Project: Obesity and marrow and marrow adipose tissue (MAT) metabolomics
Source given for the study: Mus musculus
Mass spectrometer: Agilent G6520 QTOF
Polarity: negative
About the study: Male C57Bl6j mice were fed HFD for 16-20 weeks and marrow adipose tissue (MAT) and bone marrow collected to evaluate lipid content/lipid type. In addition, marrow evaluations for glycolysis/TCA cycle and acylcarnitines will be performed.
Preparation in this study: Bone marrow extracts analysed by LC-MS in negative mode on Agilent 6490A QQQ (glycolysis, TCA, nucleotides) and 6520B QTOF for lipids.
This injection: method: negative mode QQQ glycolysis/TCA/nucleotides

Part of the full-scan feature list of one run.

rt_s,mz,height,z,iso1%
1771,198.957,1.1e3,-,-
1771,415.181,9.1e2,-,-
1771,330.088,8.9e2,-,-
1772,472.253,1.3e3,-,-
1772,442.871,8.9e2,-,-
1773,250.983,2.0e3,-,-
1773,394.979,1.5e3,-,-
1773,263.060,1.0e3,-,-
1774,447.272,1.0e3,-,-
1775,473.267,1.2e3,-,-
1775,418.233,8.5e2,-,-
1776,309.104,1.1e3,-,-
1776,289.093,8.7e2,-,-
1777,663.352,1.1e3,-,-
1777,263.063,1.0e3,-,-
1777,390.256,8.1e2,-,-
1778,637.349,1.1e3,1,44
1779,304.065,1.6e3,-,-
1779,276.937,1.3e3,-,-
1779,293.180,1.1e3,-,-
1779,275.108,1.1e3,-,-
1779,474.254,1.0e3,-,-
1779,330.087,9.1e2,-,-
1780,494.972,9.2e2,-,-
1781,419.216,9.2e2,-,-
1782,367.891,8.1e2,-,-
1783,331.105,1.8e3,-,-
1783,281.251,9.6e2,-,-
1783,458.231,8.1e2,-,-
1784,404.997,9.0e2,-,-
1786,177.042,1.2e3,-,-
1786,331.924,1.2e3,-,-
1786,195.036,1.1e3,-,-
1786,475.292,8.3e2,-,-
1786,499.277,8.2e2,-,-
1786,753.381,8.2e2,-,-
1787,390.127,1.3e3,-,-
1787,309.107,8.7e2,-,-
1788,370.872,1.5e3,-,-
1788,346.100,1.0e3,-,-
1788,272.888,8.3e2,-,-
1789,128.036,9.6e2,-,-
1789,297.156,8.9e2,-,-
1790,473.264,1.0e3,-,-
1790,432.261,8.1e2,-,-
1791,502.262,1.2e3,-,-
1791,309.104,1.1e3,-,-
1792,538.962,1.3e3,-,-
1793,250.046,1.1e3,-,-
1793,214.919,1.0e3,-,-
1794,460.238,9.8e2,-,-
1794,516.282,9.7e2,-,-
1794,291.104,9.4e2,-,-
1794,447.264,8.7e2,-,-
1794,270.936,8.2e2,-,-
1795,444.242,1.6e3,-,-
1795,253.021,1.5e3,-,-
1795,422.232,9.6e2,-,-
1796,317.094,1.4e3,-,-
1796,673.351,1.0e3,-,-
1796,367.066,9.1e2,-,-
1796,269.252,8.6e2,-,-
1797,209.066,1.3e3,-,-
1797,517.278,1.2e3,-,-
1797,491.271,8.0e2,-,-
1798,256.239,1.9e3,-,-
1798,500.264,9.3e2,-,-
1798,195.034,9.2e2,-,-
1799,316.066,1.9e3,-,-
1799,259.924,1.4e3,-,-
1799,480.978,9.0e2,-,-
1799,438.969,7.9e2,-,-
1800,490.287,1.2e3,-,-
1800,623.323,1.0e3,-,-
1801,356.996,1.1e3,-,-
1801,545.288,7.9e2,-,-
1802,253.017,1.2e3,-,-
1802,195.038,1.1e3,-,-
1802,294.892,9.9e2,-,-
1802,263.061,9.9e2,-,-
1803,462.271,1.3e3,-,-
1804,499.284,8.5e2,-,-
1805,260.921,1.0e3,-,-
1805,275.106,9.5e2,-,-
1806,288.070,1.8e3,-,-
1806,346.094,1.1e3,-,-
1807,329.926,8.3e2,-,-
1808,473.269,1.1e3,-,-
1808,727.364,1.0e3,1,53
1809,276.934,1.3e3,-,-
1810,389.124,1.7e3,-,-
1810,249.977,1.3e3,-,-
1810,444.247,1.3e3,-,-
1810,297.030,9.5e2,-,-
1810,449.292,8.8e2,-,-
1812,486.256,1.3e3,-,-
1813,356.996,1.0e3,-,-
1814,444.244,1.4e3,-,-
1814,517.281,1.1e3,-,-
1815,502.263,1.1e3,-,-
1815,390.130,1.1e3,-,-
1817,504.288,1.0e3,-,-
1817,445.234,8.7e2,-,-
1817,391.125,7.9e2,-,-
1818,314.906,2.2e3,-,-
1819,331.101,1.5e3,-,-
1819,531.294,9.4e2,-,-
1820,263.057,1.3e3,-,-
1821,513.296,1.3e3,-,-
1821,490.285,9.7e2,-,-
1822,472.255,1.2e3,-,-
1822,491.269,9.4e2,-,-
1822,490.279,9.3e2,-,-
1823,208.073,1.3e3,-,-
1823,471.250,8.5e2,-,-
1823,504.280,8.4e2,-,-
1824,290.912,1.2e3,-,-
1825,329.095,1.5e3,-,-
1825,257.822,1.5e3,-,-
1825,270.900,9.8e2,-,-
1825,289.099,8.1e2,-,-
1826,446.239,8.5e2,-,-
1826,440.876,8.0e2,-,-
1827,388.138,1.8e3,-,-
1827,372.140,8.2e2,-,-
1828,446.248,1.0e3,-,-
1829,462.271,1.0e3,-,-
1829,474.247,9.4e2,-,-
1829,530.308,8.8e2,-,-
1830,253.016,1.3e3,-,-
1830,445.232,8.8e2,-,-
1830,431.188,7.9e2,-,-
1831,195.035,9.7e2,-,-
1832,313.911,1.4e3,-,-
1832,473.267,1.1e3,-,-
1832,418.235,8.1e2,-,-
1833,472.250,1.3e3,-,-
1834,285.100,1.0e3,-,-
1834,442.872,8.4e2,-,-
1835,250.044,1.1e3,-,-
1835,171.140,1.0e3,-,-
1835,505.281,8.6e2,-,-
1836,270.901,1.0e3,-,-
1837,259.924,1.3e3,-,-
1839,198.956,1.3e3,-,-
1839,444.243,1.2e3,-,-
1839,530.313,1.1e3,-,-
1839,291.102,8.5e2,-,-
1839,367.064,8.2e2,-,-
1840,280.989,1.3e3,-,-
1840,635.359,1.2e3,-,-
1842,486.253,1.4e3,-,-
1843,346.096,1.0e3,-,-
1843,272.886,9.2e2,-,-
1843,390.134,8.4e2,-,-
1844,257.927,1.7e3,-,-
1844,346.880,1.2e3,-,-
1845,156.948,8.6e2,-,-
1847,697.353,1.1e3,-,-
1847,416.268,8.9e2,-,-
1848,502.263,1.2e3,-,-
1849,259.923,1.7e3,-,-
1850,389.121,1.2e3,-,-
1850,331.921,9.4e2,-,-
1850,663.347,8.0e2,-,-
1851,275.107,1.1e3,-,-
1851,309.107,9.3e2,-,-
1852,280.985,1.1e3,-,-
1853,504.286,9.4e2,-,-
1853,250.049,8.8e2,-,-
1854,294.892,9.1e2,-,-
1856,250.983,1.4e3,-,-
1857,250.045,1.2e3,-,-
1857,111.004,8.9e2,-,-
1857,530.312,8.5e2,-,-
1859,331.106,1.3e3,-,-
1859,209.067,1.2e3,-,-
1859,317.097,9.7e2,-,-
1860,304.066,1.3e3,-,-
1860,502.259,1.1e3,-,-
1860,500.268,1.0e3,-,-
1861,326.023,1.5e3,-,-
1861,193.056,1.1e3,-,-
1861,318.067,8.4e2,-,-
1863,529.292,1.5e3,-,-
1863,280.988,1.2e3,-,-
1863,346.098,8.1e2,-,-
1865,297.032,1.1e3,-,-
1865,331.922,9.3e2,-,-
1865,586.340,8.2e2,-,-
1866,280.985,1.2e3,-,-
1866,275.056,8.2e2,-,-
1868,281.250,9.3e2,-,-
1869,473.266,9.0e2,-,-
1870,177.043,1.3e3,-,-
1870,331.100,1.2e3,-,-
1872,446.240,8.6e2,-,-
1873,263.061,1.2e3,-,-
1873,317.098,8.4e2,-,-
1874,272.888,9.9e2,-,-
